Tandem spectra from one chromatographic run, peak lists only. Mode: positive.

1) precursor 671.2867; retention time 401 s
83.0458/8%
129.0599/6%
155.0694/23%
173.0810/8%
217.1042/11%
251.0767/12%
273.0670/6%
361.1142/13%
430.1670/9%
646.2585/18%
647.2739/6%
660.2938/18%
661.8080/7%
668.2771/20%
668.7756/14%
669.2844/26%
669.4293/6%
671.2874/100%

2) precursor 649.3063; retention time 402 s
111.0448/22%
113.0602/9%
127.0754/12%
155.0714/100%
156.0734/18%
173.0804/41%
174.0820/11%
199.0974/11%
208.1048/33%
217.1072/55%
261.1371/15%
316.1505/9%
371.1752/9%
389.1777/18%
424.1938/12%
433.2069/12%
477.2259/11%
649.2974/13%

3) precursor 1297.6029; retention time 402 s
155.0710/100%
156.0749/16%
173.0805/33%
217.1075/67%
218.1106/9%
254.1009/11%
345.1559/16%
389.1798/18%
433.2083/37%
434.2056/24%
561.2518/11%
605.2753/18%
606.2783/14%
649.3048/23%
650.3102/18%
821.3679/10%
866.4083/13%
1297.6060/71%

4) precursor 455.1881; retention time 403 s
109.0999/6%
119.0417/5%
125.0752/6%
134.9207/5%
150.0713/5%
159.0352/5%
173.1006/5%
213.1072/5%
226.0749/5%
260.8724/5%
288.1250/5%
291.1466/5%
293.1992/5%
294.3646/5%
299.9406/5%
316.9437/5%
343.9647/5%
455.1895/100%

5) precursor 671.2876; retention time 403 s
127.0754/16%
147.0760/14%
155.0708/46%
156.0730/22%
167.8956/15%
181.0529/14%
236.9463/14%
269.1415/14%
286.0096/15%
347.1320/13%
361.1236/28%
466.1435/13%
491.7339/13%
543.2502/13%
646.2667/13%
668.6485/13%
669.2850/15%
671.2847/100%

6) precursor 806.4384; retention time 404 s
103.0751/100%
147.1053/23%
155.0712/19%
174.1012/19%
178.1089/23%
231.1189/20%
240.0874/21%
282.9897/20%
311.0251/21%
313.0292/33%
351.9194/20%
389.2115/23%
448.1419/21%
460.2983/19%
485.0904/20%
622.0436/25%
629.2095/22%
764.9222/21%

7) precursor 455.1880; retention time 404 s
127.0732/5%
145.1271/6%
163.1305/6%
168.0786/6%
178.8925/5%
186.0196/4%
204.9243/5%
205.9730/5%
210.1398/5%
251.8765/5%
283.0952/5%
326.0480/4%
339.1147/5%
358.2056/6%
358.8682/5%
397.1789/5%
398.2375/5%
455.1882/100%

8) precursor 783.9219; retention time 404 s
103.0234/27%
103.0758/100%
104.0795/53%
122.0563/44%
133.0841/29%
147.1032/44%
172.0956/28%
191.0865/28%
266.9998/31%
285.0089/67%
286.0081/32%
311.0206/40%
312.0276/32%
319.1648/38%
324.0801/34%
358.2583/29%
490.8305/29%
589.6988/28%

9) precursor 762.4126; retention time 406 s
89.0602/39%
103.0749/100%
147.0519/28%
147.1040/26%
263.0702/20%
266.9950/19%
268.0021/25%
268.9832/21%
269.9803/27%
282.9897/25%
285.0069/60%
286.0109/35%
287.0072/20%
309.0053/22%
311.0267/48%
495.2783/18%
715.2578/20%
759.3218/24%

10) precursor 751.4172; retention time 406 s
103.0753/70%
147.0446/12%
147.1033/33%
177.0438/13%
266.9993/29%
268.9832/17%
285.0098/100%
286.0128/28%
287.0075/23%
311.0223/39%
312.0308/15%
314.8270/12%
319.1632/12%
323.0613/13%
325.0371/24%
451.2490/21%
478.2604/13%
584.7267/12%

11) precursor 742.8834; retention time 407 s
103.0730/28%
147.1009/13%
186.1416/9%
194.0439/8%
267.0003/25%
267.9917/8%
278.0896/9%
282.9980/8%
285.0096/22%
287.0070/15%
311.0293/7%
312.0294/11%
325.0467/11%
407.2198/8%
452.2522/11%
495.2854/9%
546.6333/7%
742.8781/100%

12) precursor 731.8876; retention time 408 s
103.0770/100%
133.0826/19%
147.0475/36%
147.1016/19%
148.0469/17%
163.0264/20%
266.9982/43%
268.0012/22%
268.9961/22%
282.9961/23%
285.0085/78%
286.0099/41%
311.0273/40%
313.0473/18%
316.1052/18%
325.0334/24%
345.9696/18%
451.2455/18%

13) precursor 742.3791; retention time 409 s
175.1231/11%
254.1028/11%
267.9954/10%
268.9815/15%
284.0558/10%
285.0146/12%
313.0267/12%
344.1156/10%
349.8187/10%
407.2263/10%
525.1909/12%
539.3318/11%
670.7111/11%
694.0186/11%
735.4682/14%
739.3677/10%
739.8582/13%
742.3743/100%

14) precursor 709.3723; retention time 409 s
103.0273/23%
103.0763/75%
117.0909/22%
133.0851/24%
147.0489/26%
147.1038/35%
172.0914/34%
267.0009/52%
267.9921/24%
285.0092/100%
286.0058/30%
311.0258/21%
312.0305/31%
313.0346/23%
319.1722/27%
325.0540/37%
407.2265/27%
569.2298/20%

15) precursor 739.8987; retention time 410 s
103.0756/70%
133.0823/81%
147.0985/51%
266.9963/89%
267.9996/44%
275.1532/47%
285.0080/100%
286.0112/78%
299.0211/36%
311.0246/54%
312.0285/41%
313.0328/54%
357.0661/33%
446.0813/33%
451.2526/41%
539.3030/40%
715.2686/44%
716.3029/33%

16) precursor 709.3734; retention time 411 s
103.0749/61%
133.0878/19%
147.1044/40%
266.9975/46%
268.9930/20%
278.0842/22%
282.9991/18%
285.0080/100%
286.0076/31%
287.0080/19%
311.0254/37%
312.0270/18%
319.1649/20%
363.2086/19%
451.2475/19%
495.2858/17%
622.0267/18%
706.3593/22%

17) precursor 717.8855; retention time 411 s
103.0751/100%
107.9647/31%
147.1054/77%
172.9749/27%
266.9983/48%
268.0034/27%
275.1469/27%
285.0089/88%
299.0252/37%
309.0469/32%
311.0287/46%
319.1694/37%
363.2044/32%
407.2215/46%
451.2518/36%
493.2555/30%
715.2540/28%
715.4542/29%

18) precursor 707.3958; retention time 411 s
103.0746/100%
147.1021/36%
177.1158/14%
266.9984/56%
267.9976/33%
268.9824/23%
282.9935/15%
285.0078/91%
286.0139/19%
287.0087/16%
309.0090/18%
311.0246/39%
315.0455/16%
319.1732/14%
335.0334/14%
407.2266/14%
493.2618/13%
495.9837/13%

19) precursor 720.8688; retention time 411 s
103.0740/26%
147.1023/21%
185.0391/9%
230.0680/10%
268.0089/12%
285.0065/29%
287.0064/17%
301.0955/9%
311.0305/18%
319.1736/15%
325.0446/10%
407.2241/13%
493.2643/13%
495.2856/9%
586.2849/9%
671.2208/9%
718.3663/13%
720.8623/100%

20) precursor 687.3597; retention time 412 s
103.0751/99%
147.1034/54%
266.9999/57%
268.0108/26%
268.9891/27%
279.0850/22%
282.9925/26%
285.0078/100%
286.0056/58%
287.0034/60%
299.0265/24%
309.0435/22%
311.0247/38%
313.0379/40%
314.0214/22%
325.0362/38%
333.1910/22%
419.9909/22%

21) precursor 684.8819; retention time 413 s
103.0742/30%
147.0448/15%
147.1015/13%
169.0309/14%
173.1088/10%
189.0935/14%
231.1222/10%
267.0024/35%
267.9979/19%
268.9657/14%
269.9858/12%
285.0100/100%
286.0029/16%
287.0086/14%
311.0179/16%
313.0344/14%
363.1950/13%
407.2226/16%

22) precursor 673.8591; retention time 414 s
87.0491/25%
103.0766/89%
145.0781/25%
253.1593/24%
256.0684/23%
266.9971/100%
275.1427/31%
285.0139/58%
286.0092/31%
303.0225/34%
311.0264/38%
313.0450/25%
319.1752/35%
323.1253/24%
326.0409/26%
615.2739/27%
671.2964/50%
672.2919/32%

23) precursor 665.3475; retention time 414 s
103.0765/52%
145.0638/16%
147.0464/26%
147.1022/22%
267.0000/47%
267.9980/16%
268.9801/15%
268.9941/31%
285.0099/100%
286.0087/31%
311.0235/33%
313.0373/23%
319.1721/30%
357.0172/17%
363.2037/21%
451.2414/16%
622.0204/15%
663.7881/15%

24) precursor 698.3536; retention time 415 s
93.0709/10%
103.0761/14%
129.0712/8%
147.1050/8%
173.0848/8%
189.0946/8%
268.0012/9%
268.9951/12%
285.0079/9%
286.0079/8%
289.0066/8%
314.0410/9%
319.1715/12%
451.2436/8%
469.0757/8%
601.0896/8%
695.4553/9%
698.3497/100%

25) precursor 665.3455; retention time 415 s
89.0601/19%
103.0752/100%
147.1064/23%
231.1191/16%
267.0027/32%
268.0070/27%
268.9877/24%
282.9899/33%
285.0085/77%
286.0094/20%
287.0114/24%
309.0501/16%
311.0230/23%
312.0252/18%
313.0382/17%
325.0460/20%
622.0237/30%
663.2784/27%

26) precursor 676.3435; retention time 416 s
103.0754/20%
132.9877/7%
147.0970/7%
148.0711/8%
151.0827/6%
172.0323/7%
266.9928/8%
267.9963/11%
269.9901/7%
275.1493/7%
285.0100/18%
310.0441/7%
312.0709/7%
326.0444/9%
478.2703/9%
495.2712/8%
539.2676/6%
676.3359/100%

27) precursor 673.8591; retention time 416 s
103.0746/100%
117.0953/26%
147.1014/40%
173.0963/38%
237.0626/30%
266.9935/31%
285.0097/27%
286.0117/35%
311.0250/27%
313.0346/34%
314.0373/33%
364.1983/27%
569.7986/27%
627.2083/30%
629.1909/32%
671.2887/67%
671.4222/39%
672.2969/39%

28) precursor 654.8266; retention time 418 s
103.0746/34%
104.0774/9%
147.0439/13%
147.1037/9%
148.0517/9%
151.0813/10%
172.0609/9%
266.9944/13%
269.9875/12%
275.1579/12%
287.0173/11%
331.0533/9%
344.9866/11%
357.0211/9%
365.0409/9%
631.9999/9%
651.5314/10%
654.8271/100%

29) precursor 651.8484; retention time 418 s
103.0757/99%
104.0794/35%
163.0323/37%
166.0099/33%
172.0948/39%
173.0350/35%
217.1031/37%
267.0013/49%
285.0088/100%
286.0138/93%
309.1030/38%
311.0269/39%
313.0367/68%
325.0346/45%
363.2065/66%
407.2193/46%
650.0060/35%
650.3262/51%

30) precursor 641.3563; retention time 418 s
103.0747/64%
147.0462/25%
147.1024/49%
164.0280/19%
172.1008/21%
209.1440/21%
267.0013/100%
275.1415/26%
285.0110/92%
286.0135/41%
287.0059/19%
311.0257/36%
313.0358/34%
389.2208/21%
407.2263/32%
497.2564/31%
541.2424/25%
580.2927/21%

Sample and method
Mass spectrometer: maXis
Run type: blank
Method: C18 reversed phase, positive mode, LC-MS/MS, maXis Impact
Project: Swab background analysis of catchall buccal swabs
Tags: Swab background
